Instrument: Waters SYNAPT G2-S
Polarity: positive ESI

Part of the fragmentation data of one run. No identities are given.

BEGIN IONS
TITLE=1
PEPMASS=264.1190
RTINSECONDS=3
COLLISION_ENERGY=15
69.0844 999
71.0514 622
173.9742 590
187.9289 688
188.9362 901
188.9963 639
190.9164 720
204.9584 557
237.9225 590
237.9766 540
END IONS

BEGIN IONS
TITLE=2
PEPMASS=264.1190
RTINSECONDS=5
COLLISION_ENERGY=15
126.9633 573
135.9370 527
164.9944 867
169.9157 743
184.9413 434
188.9332 999
198.9162 465
202.0130 589
219.0268 743
247.9602 434
END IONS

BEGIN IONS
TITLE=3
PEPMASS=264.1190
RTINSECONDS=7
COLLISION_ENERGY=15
55.0311 445
71.0736 479
72.9516 650
119.0376 667
174.9804 999
184.9324 770
186.9855 445
188.9180 563
226.9551 617
245.9656 462
END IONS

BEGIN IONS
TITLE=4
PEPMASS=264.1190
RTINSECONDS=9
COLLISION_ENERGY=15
84.0570 428
115.0829 457
126.9617 757
175.9820 485
188.9374 428
189.1313 999
222.8630 428
229.9501 442
236.1284 799
254.0224 414
END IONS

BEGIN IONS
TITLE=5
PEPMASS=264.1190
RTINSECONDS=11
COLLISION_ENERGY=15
124.9941 837
126.9621 790
131.9622 604
185.8787 790
188.9228 999
199.9119 651
222.9694 697
224.8923 689
225.0573 720
246.9160 604
END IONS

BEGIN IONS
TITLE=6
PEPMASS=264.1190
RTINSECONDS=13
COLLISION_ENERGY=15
121.0431 552
188.9331 984
194.9916 626
195.9585 656
197.9362 999
220.2691 492
224.9338 760
225.0791 581
247.9562 936
247.9644 634
END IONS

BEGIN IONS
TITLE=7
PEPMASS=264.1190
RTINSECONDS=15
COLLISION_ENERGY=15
69.0575 654
110.9891 708
127.0657 890
144.9535 999
147.0545 818
164.0809 581
174.9820 854
186.9452 581
206.8641 654
236.0051 818
END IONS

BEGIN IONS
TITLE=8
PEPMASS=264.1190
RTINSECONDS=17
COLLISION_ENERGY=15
131.9888 973
150.0193 973
192.0327 999
193.0733 948
196.9459 819
198.1191 819
204.8380 922
204.9572 819
216.9000 897
221.1651 794
END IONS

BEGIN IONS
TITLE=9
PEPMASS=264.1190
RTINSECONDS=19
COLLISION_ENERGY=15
51.9536 377
97.9830 446
134.8988 539
168.9299 486
188.9295 999
199.9851 391
208.0157 446
217.9208 742
217.9469 446
261.8807 446
END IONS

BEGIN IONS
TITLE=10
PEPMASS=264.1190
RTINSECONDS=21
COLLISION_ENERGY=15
69.0580 999
115.9687 566
125.0146 400
132.0762 516
133.0211 400
153.9273 450
187.9401 450
188.9188 400
223.0807 533
249.8825 566
END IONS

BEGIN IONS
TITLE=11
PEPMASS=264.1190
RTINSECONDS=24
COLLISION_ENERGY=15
69.0827 911
86.0728 964
107.1000 701
141.0092 719
164.9310 841
206.9645 683
208.8717 701
209.9470 666
222.9706 999
260.9775 946
END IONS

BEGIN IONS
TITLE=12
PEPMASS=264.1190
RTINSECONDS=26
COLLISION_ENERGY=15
109.1168 324
133.0781 338
157.0735 324
182.8963 324
185.9117 324
188.9349 770
198.9265 444
210.8592 378
224.9338 338
247.9646 999
END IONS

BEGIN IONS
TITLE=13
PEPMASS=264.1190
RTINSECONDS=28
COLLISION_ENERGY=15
55.9482 999
63.0159 461
128.0725 634
144.9292 480
176.8960 672
189.0105 461
192.9432 826
194.8929 519
196.9449 634
208.9499 461
END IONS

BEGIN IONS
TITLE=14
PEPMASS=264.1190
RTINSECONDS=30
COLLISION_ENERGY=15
152.9099 477
154.9567 359
186.9773 602
192.9034 461
193.0110 448
198.8750 487
201.9603 999
208.9312 653
221.9298 371
243.1404 384
END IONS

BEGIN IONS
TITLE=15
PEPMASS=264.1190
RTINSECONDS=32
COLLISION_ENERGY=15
69.0824 627
95.1010 764
132.0150 568
180.0219 529
189.0203 509
194.9368 646
198.9848 450
206.9233 999
209.1403 666
257.1703 450
END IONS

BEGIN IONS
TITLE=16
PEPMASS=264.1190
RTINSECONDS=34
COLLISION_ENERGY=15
72.9724 621
103.0991 999
142.9909 833
174.9795 621
207.0274 837
217.9452 945
226.8356 648
243.8924 864
248.2546 648
248.8899 621
END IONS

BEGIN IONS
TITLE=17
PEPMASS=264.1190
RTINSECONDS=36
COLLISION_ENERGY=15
84.9722 999
97.0089 723
114.9602 758
132.9734 964
171.1311 758
175.0774 930
183.9203 723
190.0884 999
205.0419 827
247.9670 748
END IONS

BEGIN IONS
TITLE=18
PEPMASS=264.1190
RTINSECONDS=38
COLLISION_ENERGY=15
84.9731 607
98.9241 431
113.1240 529
132.9709 803
181.0435 588
186.0121 999
207.0022 450
224.8851 529
234.9587 529
236.8426 862
END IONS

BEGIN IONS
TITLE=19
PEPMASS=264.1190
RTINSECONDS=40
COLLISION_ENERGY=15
107.0976 278
124.9900 364
164.9372 999
186.9816 312
196.9446 281
206.9114 427
214.9540 364
240.9102 375
247.9634 291
260.8880 270
END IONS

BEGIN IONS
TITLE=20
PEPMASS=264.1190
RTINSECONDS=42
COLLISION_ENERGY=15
80.0630 490
107.0547 490
132.9721 509
136.8902 547
150.9812 490
164.9355 666
180.9174 565
198.9806 999
205.8995 547
229.9493 677
END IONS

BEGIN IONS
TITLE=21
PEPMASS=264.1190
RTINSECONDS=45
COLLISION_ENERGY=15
51.9520 559
67.9471 659
144.9684 559
160.9923 559
183.0152 500
214.8864 619
216.9084 500
220.8892 478
221.9149 999
228.9097 639
END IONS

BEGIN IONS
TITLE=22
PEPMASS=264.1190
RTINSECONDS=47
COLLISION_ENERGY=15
81.0826 599
132.9699 899
136.9901 624
188.9182 999
192.9585 699
206.8388 649
219.0288 774
221.9881 575
225.9850 599
247.9568 624
END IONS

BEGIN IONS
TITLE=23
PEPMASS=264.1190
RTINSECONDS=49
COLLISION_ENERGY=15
61.0824 500
71.0509 479
72.9505 791
106.9938 999
113.9770 479
123.9830 581
140.0313 562
158.9895 562
208.8867 500
226.8730 520
END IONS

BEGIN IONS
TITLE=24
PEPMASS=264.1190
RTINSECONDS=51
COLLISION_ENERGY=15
113.9526 314
117.0267 999
118.0540 485
155.0891 500
191.9520 342
200.8700 442
201.0755 371
211.0615 400
234.9588 414
236.0018 342
END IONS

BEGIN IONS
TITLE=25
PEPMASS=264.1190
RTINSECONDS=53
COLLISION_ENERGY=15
97.1122 355
110.9646 421
127.9021 447
144.9690 585
147.1286 473
170.9249 999
171.8955 421
201.1080 408
226.8290 394
228.9103 539
END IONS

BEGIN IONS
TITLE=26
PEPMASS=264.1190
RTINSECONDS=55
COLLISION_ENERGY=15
90.9635 999
106.0792 795
137.9780 877
160.0112 612
164.0718 550
174.9825 714
186.9827 673
202.9458 836
215.9704 632
219.1874 816
END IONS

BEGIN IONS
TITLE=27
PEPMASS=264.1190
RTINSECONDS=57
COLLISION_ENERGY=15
90.9928 571
120.0723 500
132.9711 500
144.9503 513
144.9553 756
158.9918 557
171.0091 999
174.1017 542
185.8817 557
229.9561 628
END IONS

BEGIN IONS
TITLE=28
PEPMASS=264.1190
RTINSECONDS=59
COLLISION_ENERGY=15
77.0218 825
120.9712 879
132.0155 608
167.9852 999
209.9365 782
210.1007 586
224.9358 847
225.8668 608
249.1684 673
259.7879 803
END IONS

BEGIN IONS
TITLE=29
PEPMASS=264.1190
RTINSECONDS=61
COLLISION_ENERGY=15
105.0172 739
125.0832 946
125.0874 992
135.0164 839
153.0220 999
164.9448 879
176.9085 679
209.0543 999
226.9243 739
256.9041 739
END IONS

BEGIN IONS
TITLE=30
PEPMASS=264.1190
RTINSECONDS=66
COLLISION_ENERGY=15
135.0117 255
153.0224 261
163.0070 414
182.9745 999
183.9746 284
191.0000 427
200.9845 353
218.9936 868
219.9949 381
220.9928 350
END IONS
